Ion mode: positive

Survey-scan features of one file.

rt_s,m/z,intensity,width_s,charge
42,299.885,1.4e2,4,-
42,269.937,8.0e1,3,-
42,444.800,7.7e1,3,-
43,223.979,5.7e2,4,-
43,182.956,4.8e2,4,-
43,640.826,4.0e2,4,-
43,111.011,3.6e2,5,-
43,200.966,3.6e2,4,-
43,112.009,3.5e2,5,-
43,638.831,3.5e2,4,-
43,639.830,3.4e2,3,-
43,213.908,3.1e2,4,-
43,254.932,2.9e2,4,1
43,669.783,2.5e2,4,-
43,382.905,2.4e2,4,-
43,671.782,2.4e2,3,-
43,642.823,2.4e2,4,-
43,225.979,2.3e2,4,1
43,413.857,2.3e2,4,-
43,184.956,1.9e2,4,-
43,384.902,1.9e2,4,-
43,672.779,1.9e2,4,-
43,183.959,1.8e2,4,-
43,114.990,1.6e2,5,-
43,643.813,1.5e2,4,-
43,128.022,1.5e2,5,-
43,202.967,1.4e2,4,1
43,673.772,1.4e2,3,-
43,231.917,1.3e2,4,-
43,410.893,1.2e2,3,-
43,201.971,1.2e2,4,-
43,526.856,1.0e2,4,-
43,612.837,9.3e1,4,-
43,610.839,7.9e1,2,-
43,441.849,7.7e1,4,-
43,110.002,8.0e2,3,-
43,641.820,3.2e2,4,-
43,140.962,2.9e2,4,-
43,268.937,1.8e2,3,-
43,415.852,1.2e2,3,-
43,112.971,1.1e2,4,-
43,524.861,9.8e1,3,-
43,270.934,9.4e1,4,-
43,702.724,8.4e1,3,1
44,151.036,1.4e2,4,-
44,214.909,8.7e1,4,-
46,526.717,3.7e2,3,-
46,442.766,2.9e2,3,-
46,528.716,1.7e2,3,-
46,510.745,1.2e2,2,-
47,274.861,3.6e2,4,-
47,544.688,3.5e2,3,-
47,460.737,2.6e2,3,-
47,190.909,1.4e2,3,-
47,380.743,4.9e2,3,-
47,632.599,3.3e2,3,-
47,716.552,3.2e2,2,-
47,700.573,2.0e2,2,-
47,634.600,2.0e2,2,-
47,802.493,1.6e2,3,-
47,294.831,1.1e2,3,-
47,276.861,9.0e1,3,-
48,290.830,2.7e3,3,-
48,206.874,1.6e3,3,-
48,122.924,1.1e3,3,-
48,292.832,9.6e2,3,-
48,458.736,5.5e2,3,-
48,296.793,2.9e2,2,-
48,548.647,2.6e2,2,-
48,124.925,2.2e2,3,-
48,448.722,1.4e2,4,-
48,890.425,1.0e2,2,-
48,922.430,8.5e1,3,-
48,207.886,8.5e1,3,-
48,622.582,1.1e2,4,-
48,538.633,9.9e1,2,-
49,114.897,2.1e2,2,-
50,185.029,3.1e2,2,-
50,222.021,2.3e2,2,-
50,296.053,1.4e2,2,-
50,166.913,1.3e2,3,-
50,105.114,1.2e2,3,-
50,171.014,1.2e2,2,-
50,174.891,2.0e2,5,-
50,184.070,1.5e2,3,-
51,186.014,2.5e2,2,-
51,310.810,1.2e2,3,-
51,130.048,4.4e2,4,1
51,258.102,1.7e2,4,-
51,102.058,1.6e2,3,-
51,215.012,1.3e2,4,-
52,219.020,2.4e2,5,-
52,104.073,1.8e2,3,-
52,147.075,2.6e2,4,-
53,455.083,8.9e2,3,-
53,564.171,7.6e1,3,-
54,293.048,4.6e2,3,-
54,138.054,3.3e2,3,-
55,116.071,4.2e2,3,-
55,490.140,3.4e2,4,-
